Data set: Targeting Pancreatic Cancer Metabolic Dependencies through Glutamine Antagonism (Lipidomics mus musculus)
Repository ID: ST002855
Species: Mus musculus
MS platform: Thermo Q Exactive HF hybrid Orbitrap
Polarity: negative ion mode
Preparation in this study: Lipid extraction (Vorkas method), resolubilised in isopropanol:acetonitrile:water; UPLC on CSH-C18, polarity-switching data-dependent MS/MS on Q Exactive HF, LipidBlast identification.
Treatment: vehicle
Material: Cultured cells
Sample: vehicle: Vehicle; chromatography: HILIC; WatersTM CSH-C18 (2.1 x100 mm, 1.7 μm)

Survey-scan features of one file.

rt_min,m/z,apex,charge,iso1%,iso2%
18.36,946.7731,2.5e4,-,-,-
18.36,422.2139,1.8e4,-,-,-
18.36,391.4269,1.7e4,-,-,-
18.36,479.2653,1.1e4,-,-,-
18.36,661.6150,7.7e3,-,-,-
18.36,353.0030,7.5e3,-,-,-
18.36,487.2857,7.3e3,-,-,-
18.36,480.1725,6.3e3,-,-,-
18.38,831.6590,6.8e4,-,-,-
18.38,487.2268,1.8e4,1,27,-
18.38,535.3679,1.5e4,-,-,-
18.38,1040.7102,9.8e3,1,87,-
18.38,594.1650,9.3e3,-,-,-
18.38,652.6090,7.9e3,-,-,-
18.38,993.8355,7.4e3,-,-,-
18.38,591.6094,6.7e3,-,-,-
18.38,905.6960,6.2e3,-,-,-
18.41,359.1842,6.9e4,-,-,-
18.41,507.3805,4.5e4,-,-,-
18.41,391.1743,4.2e4,-,-,-
18.41,419.2394,4.2e4,-,-,-
18.41,465.3248,3.4e4,-,-,-
18.41,465.3334,2.0e4,-,-,-
18.41,937.7303,1.0e4,-,-,-
18.41,961.7585,8.9e3,-,-,-
18.41,675.6305,8.3e3,-,-,-
18.41,384.1409,8.1e3,-,-,-
18.41,665.6464,7.7e3,-,-,-
18.41,398.1115,6.6e3,-,-,-
18.43,951.8249,7.3e4,1,72,-
18.43,507.3719,5.7e4,-,-,-
18.43,357.2833,3.7e4,-,-,-
18.43,993.6941,2.8e4,1,88,-
18.43,357.1219,1.3e4,-,-,-
18.43,489.3013,1.0e4,-,-,-
18.43,586.3276,9.9e3,-,-,-
18.43,928.7630,8.1e3,-,-,-
18.43,697.4394,6.9e3,-,-,-
18.43,374.3180,6.8e3,-,-,-
18.45,919.7119,2.3e4,-,-,-
18.45,651.6057,1.5e4,-,-,-
18.45,421.2994,9.3e3,-,-,-
18.45,679.6619,9.1e3,-,-,-
18.47,1044.8578,7.9e3,-,-,-
18.47,511.1496,7.5e3,-,-,-
18.47,441.2877,7.3e3,-,-,-
18.49,1180.8661,9.3e3,-,-,-
18.52,501.1348,1.3e4,-,-,-
18.52,972.8984,1.2e4,1,67,-
18.52,995.7747,7.0e3,-,-,-
18.54,393.2945,4.3e4,-,-,-
18.54,1019.8183,1.3e4,1,61,-
18.54,473.1772,1.2e4,-,-,-
18.54,1082.7571,8.3e3,-,-,-
18.54,474.9644,7.0e3,-,-,-
18.54,921.7144,7.0e3,-,-,-
18.56,596.5461,1.2e4,-,-,-
18.56,677.6463,1.0e4,-,-,-
18.56,876.7071,7.2e3,-,-,-
18.56,361.9697,7.1e3,-,-,-
18.56,438.2895,6.8e3,-,-,-
18.58,1004.7823,1.8e4,1,60,-
18.58,624.5775,1.6e4,-,-,-
18.58,629.5553,1.6e4,-,-,-
18.58,511.4732,6.7e3,-,-,-
18.58,459.8577,6.4e3,-,-,-
18.60,369.2408,4.9e4,-,-,-
18.60,593.1613,1.7e4,-,-,-
18.60,937.7045,1.4e4,-,-,-
18.60,447.3505,1.0e4,-,-,-
18.60,1108.8266,7.4e3,-,-,-
18.60,703.6621,6.9e3,-,-,-
18.63,936.7302,3.5e4,-,-,-
18.63,588.5116,3.3e4,-,-,-
18.63,948.7891,1.2e4,-,-,-
18.63,691.6622,9.6e3,-,-,-
18.63,693.6774,8.6e3,1,52,-
18.63,1118.8675,8.5e3,-,-,-
18.63,369.3010,7.4e3,-,-,-
18.63,613.3970,7.1e3,-,-,-
18.63,465.7751,6.7e3,-,-,-
18.63,1137.8817,6.5e3,-,-,-
18.63,369.9974,6.3e3,-,-,-
18.65,623.5740,3.2e4,-,-,-
18.65,373.3145,2.8e4,-,-,-
18.65,351.1814,1.3e4,-,-,-
18.65,689.6463,8.5e3,-,-,-
18.65,528.4271,7.8e3,-,-,-
18.65,353.2005,6.4e3,-,-,-
18.65,428.3383,6.3e3,-,-,-
18.67,979.8563,2.6e4,-,-,-
18.67,365.2335,2.2e4,-,-,-
18.67,435.3411,2.0e4,-,-,-
18.67,1222.9125,1.4e4,1,97,-
18.67,495.2256,1.4e4,-,-,-
18.67,425.1033,1.0e4,-,-,-
18.67,454.1050,6.7e3,-,-,-
18.67,420.1174,6.6e3,-,-,-
18.67,477.3123,6.5e3,-,-,-
18.67,488.3173,6.2e3,-,-,-
18.69,360.1876,1.7e4,-,-,-
18.69,383.1431,1.5e4,-,-,-
18.69,411.2705,7.2e3,-,-,-
18.69,381.2626,7.0e3,-,-,-
18.69,416.1305,6.5e3,-,-,-
18.69,509.2408,6.2e3,-,-,-
18.72,352.2131,6.8e4,1,30,-
18.72,394.1482,5.7e4,1,20,40
18.72,873.7060,5.0e4,1,69,31
18.72,410.1620,2.7e4,-,-,-
18.72,377.1583,1.9e4,-,-,-
18.72,995.6961,1.4e4,-,-,-
18.72,1133.9046,1.3e4,1,88,56
18.72,418.3257,1.3e4,-,-,-
18.72,391.2084,1.1e4,-,-,-
18.72,379.1563,1.1e4,-,-,-
18.72,421.2037,1.1e4,-,-,-
18.72,375.1790,1.1e4,-,-,-
18.72,560.2483,9.8e3,-,-,-
18.72,484.2137,7.5e3,-,-,-
18.72,555.4036,7.5e3,-,-,-
18.72,1181.8686,7.0e3,-,-,-
18.72,518.3964,6.9e3,-,-,-
18.72,398.1691,6.3e3,-,-,-
18.74,368.2420,6.6e4,-,-,-
18.74,362.1588,4.5e4,-,-,-
18.74,367.1295,2.4e4,-,-,-
18.74,369.1269,1.8e4,-,-,-
18.74,450.2452,1.5e4,-,-,-
18.74,561.4870,1.4e4,1,38,-
18.74,352.2552,1.3e4,-,-,-
18.74,533.4556,1.3e4,-,-,-
18.74,1076.8508,1.2e4,-,-,-
18.74,426.2008,9.6e3,-,-,-
18.74,459.1616,9.5e3,-,-,-
18.74,373.2783,9.4e3,-,-,-
18.74,589.5164,9.0e3,-,-,-
18.74,437.1906,8.9e3,-,-,-
18.74,372.9721,8.6e3,-,-,-
18.74,397.1587,8.5e3,-,-,-
18.74,481.2098,6.6e3,-,-,-
18.74,1371.1391,6.4e3,-,-,-
18.74,1119.8987,6.3e3,-,-,-
18.74,412.9666,6.2e3,-,-,-
18.76,378.1537,1.4e4,-,-,-
18.76,451.2854,1.3e4,-,-,-
18.76,417.3048,9.6e3,-,-,-
18.76,389.1118,7.8e3,-,-,-
18.76,534.2847,7.3e3,-,-,-
18.76,353.2316,7.0e3,-,-,-
18.76,932.7953,6.3e3,-,-,-
18.79,405.2235,3.4e4,-,-,-
18.79,389.2914,1.8e4,1,27,-
18.79,906.7785,1.4e4,-,-,-
18.79,391.1475,1.3e4,-,-,-
18.79,466.3280,1.1e4,-,-,-
18.81,393.2944,4.3e4,-,-,-
18.81,397.1080,2.0e4,-,-,-
18.81,424.1778,1.7e4,-,-,-
18.81,1014.8288,1.1e4,1,62,-
18.81,463.1827,7.8e3,-,-,-
18.81,1224.9158,7.0e3,-,-,-
18.81,461.3671,6.7e3,-,-,-
18.83,368.3615,8.5e3,-,-,-
18.83,358.2868,8.0e3,-,-,-
18.83,434.2161,7.6e3,-,-,-
18.83,363.1622,7.2e3,-,-,-
18.83,454.3080,6.5e3,-,-,-
18.83,1030.8422,6.4e3,-,-,-
18.85,616.5429,3.1e4,-,-,-
18.85,1091.8541,1.2e4,-,-,-
18.85,392.1776,1.1e4,-,-,-
18.85,469.3184,1.0e4,-,-,-
18.85,407.8165,9.1e3,-,-,-
18.85,791.4084,8.2e3,-,-,-
18.85,476.1516,6.9e3,-,-,-
18.85,405.9779,6.9e3,-,-,-
18.85,1057.8759,6.7e3,-,-,-
18.85,505.5784,6.5e3,-,-,-
18.85,517.1296,6.2e3,-,-,-
18.87,977.7635,4.7e4,-,-,-
18.87,417.3224,4.0e4,-,-,-
18.87,595.5427,2.6e4,-,-,-
18.87,494.2220,2.1e4,-,-,-
18.87,435.3323,2.1e4,1,30,-
18.87,509.1471,1.7e4,-,-,-
18.87,1055.8729,1.5e4,-,-,-
18.87,506.1481,1.3e4,-,-,-
18.87,507.1463,1.3e4,-,-,-
18.87,609.4562,1.1e4,-,-,-
18.87,508.1485,9.2e3,-,-,-
18.87,641.1840,8.5e3,-,-,-
18.87,719.6936,8.4e3,-,-,-
18.87,406.2269,7.7e3,-,-,-
18.87,1093.8533,6.6e3,-,-,-
18.87,490.7973,6.5e3,-,-,-
18.87,380.7976,6.4e3,-,-,-
18.87,625.4516,6.2e3,-,-,-
18.90,1005.7880,1.6e4,-,-,-
18.90,395.2666,6.9e3,-,-,-
18.92,493.1126,1.3e4,-,-,-
18.92,432.8385,1.1e4,-,-,-
18.92,1109.8606,1.0e4,1,73,60
18.92,547.4225,8.9e3,-,-,-
18.92,465.7751,7.2e3,-,-,-
18.92,415.0924,7.1e3,-,-,-
18.92,492.7942,7.0e3,-,-,-
18.94,978.7663,3.2e4,1,80,47
18.94,1092.8570,1.0e4,-,-,-
18.94,1118.8655,1.0e4,-,-,-
18.94,473.2103,9.5e3,-,-,-
18.94,1136.8792,8.0e3,1,75,-
18.94,963.7201,7.8e3,1,84,-
18.94,434.8355,7.7e3,-,-,-
18.94,408.1980,6.9e3,-,-,-
18.96,1073.8474,7.0e4,1,83,43
18.96,641.4462,5.4e4,1,42,-
18.96,1004.7825,3.0e4,-,-,-
18.96,368.2476,2.1e4,-,-,-
18.96,1056.8757,1.5e4,-,-,-
18.96,381.1133,1.3e4,-,-,-
18.96,1013.8260,1.3e4,-,-,-
18.96,1076.8213,1.2e4,1,81,-
18.96,409.2912,1.1e4,-,-,-
18.96,405.8196,1.0e4,-,-,-
18.96,1043.8552,8.8e3,-,-,-
18.96,1205.9438,7.5e3,1,84,-
18.96,459.8579,7.2e3,-,-,-
18.96,545.3883,7.0e3,-,-,-
18.96,414.1474,7.0e3,-,-,-
18.96,1049.8037,6.8e3,-,-,-
18.96,452.1074,6.7e3,-,-,-
18.96,1067.8133,6.7e3,-,-,-
18.96,1029.8395,6.6e3,-,-,-
18.96,401.8989,6.3e3,-,-,-
18.96,398.1115,6.3e3,-,-,-
18.98,492.1093,7.3e4,-,-,-
18.98,494.1063,6.5e4,1,23,34
18.98,367.1503,2.2e4,-,-,-
18.98,552.1207,1.9e4,-,-,-
18.98,788.4084,1.8e4,1,53,81
18.98,554.1173,1.4e4,-,-,-
18.98,374.8799,1.1e4,-,-,-
18.98,382.1309,9.9e3,-,-,-
18.98,987.7922,8.6e3,-,-,-
19.03,422.9687,1.8e4,-,-,-
19.03,598.8947,1.1e4,-,-,-
19.05,422.9324,3.8e4,-,-,-
19.05,418.9380,1.6e4,-,-,-
19.05,596.8943,1.3e4,-,-,-
19.05,683.9448,1.2e4,-,-,-
19.10,350.9699,2.0e4,-,-,-
19.10,964.9162,6.3e3,-,-,-
19.12,503.0891,1.2e4,1,37,-
19.12,1101.8791,8.0e3,-,-,-
19.14,411.0626,3.0e4,1,17,-
19.14,410.0786,8.3e3,1,22,-
19.21,373.0833,1.8e4,-,-,-
19.21,375.0626,1.3e4,1,21,-
19.23,397.2349,1.2e4,-,-,-
19.23,366.2038,8.9e3,-,-,-
19.23,354.2039,7.9e3,-,-,-
19.23,384.2396,7.5e3,-,-,-
19.23,351.1931,6.9e3,-,-,-
19.25,358.1876,1.3e4,-,-,-
19.25,355.1879,1.0e4,-,-,-
19.25,361.1985,9.5e3,-,-,-
19.25,413.2300,9.2e3,-,-,-
19.25,415.2092,9.2e3,-,-,-
19.25,399.2504,9.2e3,-,-,-
19.25,402.2140,9.1e3,-,-,-
19.25,460.2560,8.9e3,-,-,-
19.25,433.2196,8.6e3,-,-,-
19.25,506.2977,8.5e3,-,-,-
19.25,373.1984,8.4e3,-,-,-
19.25,400.2093,8.4e3,-,-,-
19.25,461.2511,8.2e3,-,-,-
19.25,447.2614,8.0e3,-,-,-
19.25,467.2508,7.8e3,-,-,-
19.25,354.1928,7.7e3,-,-,-
19.25,474.2713,7.6e3,-,-,-
19.25,370.1876,7.5e3,-,-,-
19.25,416.2408,7.4e3,-,-,-
19.25,367.1880,7.3e3,-,-,-
19.25,401.1934,7.1e3,-,-,-
19.25,489.2824,7.0e3,-,-,-
19.25,441.2611,6.9e3,-,-,-
19.25,427.2201,6.9e3,-,-,-
19.25,400.1982,6.8e3,-,-,-
19.25,371.1827,6.8e3,-,-,-
19.25,402.2251,6.8e3,-,-,-
19.25,477.2457,6.8e3,-,-,-
19.25,473.2873,6.8e3,-,-,-
19.25,414.2504,6.8e3,-,-,-
19.25,448.2922,6.7e3,-,-,-
19.25,372.2144,6.6e3,-,-,-
19.25,385.1985,6.6e3,-,-,-
19.25,430.2565,6.5e3,-,-,-
19.25,476.2506,6.5e3,-,-,-
19.25,411.2507,6.5e3,-,-,-
19.25,446.2513,6.4e3,-,-,-
19.25,455.2769,6.3e3,-,-,-
19.25,443.2408,6.3e3,-,-,-
19.25,461.2875,6.3e3,-,-,-
19.25,442.2563,6.2e3,-,-,-
19.25,428.2294,6.2e3,-,-,-
19.28,474.9646,2.0e4,-,-,-
19.28,363.2030,1.8e4,-,-,-
19.28,380.2574,1.8e4,1,41,-
19.28,351.2028,1.7e4,-,-,-
19.28,361.1874,1.7e4,-,-,-
19.28,365.2185,1.6e4,-,-,-
19.28,391.2345,1.6e4,-,-,-
19.28,361.2237,1.5e4,-,-,-
19.28,360.2033,1.5e4,-,-,-
19.28,377.2187,1.5e4,-,-,-
19.28,418.2454,1.4e4,-,-,-
19.28,378.2138,1.4e4,-,-,-
19.28,390.2140,1.3e4,-,-,-
19.28,420.2246,1.3e4,-,-,-
19.28,379.2343,1.3e4,-,-,-
19.28,359.2082,1.3e4,-,-,-
19.28,376.1982,1.3e4,-,-,-
19.28,392.2297,1.3e4,-,-,-
19.28,375.2030,1.3e4,-,-,-
19.28,359.1717,1.3e4,-,-,-
19.28,379.1980,1.2e4,-,-,-
19.28,408.2244,1.1e4,-,-,-
19.28,407.2293,1.1e4,-,-,-
19.28,395.2292,1.1e4,-,-,-
19.28,432.9540,1.1e4,-,-,-
19.28,373.2238,1.1e4,-,-,-
19.28,364.1982,1.1e4,-,-,-
19.28,381.2138,1.1e4,-,-,-
19.28,416.2299,1.1e4,-,-,-
19.28,365.1820,1.1e4,-,-,-
19.28,389.2189,1.1e4,-,-,-
19.28,391.1981,1.1e4,-,-,-
19.28,362.1827,1.0e4,-,-,-
19.28,393.2137,1.0e4,-,-,-
19.28,374.1825,1.0e4,-,-,-
19.28,478.2662,1.0e4,-,-,-
19.28,406.2090,1.0e4,-,-,-
19.28,434.2403,1.0e4,-,-,-
19.28,430.2453,1.0e4,-,-,-
19.28,423.2608,1.0e4,-,-,-
19.28,388.1984,1.0e4,-,-,-
19.28,425.2403,9.8e3,-,-,-
19.28,446.2405,9.8e3,-,-,-
19.28,403.2343,9.8e3,-,-,-
19.28,436.2556,9.8e3,-,-,-
19.28,437.2401,9.6e3,-,-,-
19.28,403.2091,9.6e3,-,-,-
19.28,448.2560,9.5e3,-,-,-
19.28,357.1925,9.5e3,-,-,-
19.28,422.2402,9.5e3,-,-,-
19.28,405.2137,9.5e3,-,-,-
19.28,435.2352,9.5e3,-,-,-
19.28,445.2561,9.5e3,-,-,-
19.28,418.2090,9.4e3,-,-,-
19.28,405.2500,9.3e3,-,-,-
19.28,395.1933,9.2e3,-,-,-
19.28,450.2715,9.2e3,-,-,-
19.28,451.2559,9.1e3,-,-,-
19.28,377.1933,9.1e3,-,-,-
19.28,455.2510,9.1e3,-,-,-
19.28,417.2249,9.0e3,-,-,-
19.28,373.1874,9.0e3,-,-,-
19.28,367.1979,9.0e3,-,-,-
19.28,421.2453,8.9e3,-,-,-
19.28,431.2403,8.9e3,-,-,-
19.28,432.2248,8.9e3,-,-,-
19.28,466.2662,8.9e3,-,-,-
19.28,453.2715,8.8e3,-,-,-
19.28,405.2247,8.8e3,-,-,-
19.28,353.1825,8.7e3,-,-,-
19.28,399.2141,8.7e3,-,-,-
19.28,435.2608,8.7e3,-,-,-
19.28,391.2087,8.6e3,-,-,-
19.28,391.2454,8.6e3,-,-,-
19.28,433.2450,8.5e3,-,-,-
19.28,381.2037,8.5e3,-,-,-
19.28,462.2717,8.4e3,-,-,-
19.28,366.2135,8.3e3,-,-,-
19.28,482.2614,8.0e3,-,-,-
19.28,436.2194,8.0e3,-,-,-
19.28,440.2507,7.8e3,-,-,-
19.28,397.2088,7.8e3,-,-,-
19.28,411.2247,7.7e3,-,-,-
19.28,464.2504,7.7e3,-,-,-
19.28,450.2353,7.7e3,-,-,-
19.28,387.2031,7.7e3,-,-,-
19.28,464.2870,7.7e3,-,-,-
19.28,423.2246,7.6e3,-,-,-
19.28,475.2666,7.6e3,-,-,-
19.28,387.2396,7.6e3,-,-,-
19.28,410.2400,7.5e3,-,-,-
19.28,419.2295,7.5e3,-,-,-
19.28,449.2405,7.5e3,-,-,-
19.28,480.2458,7.4e3,-,-,-
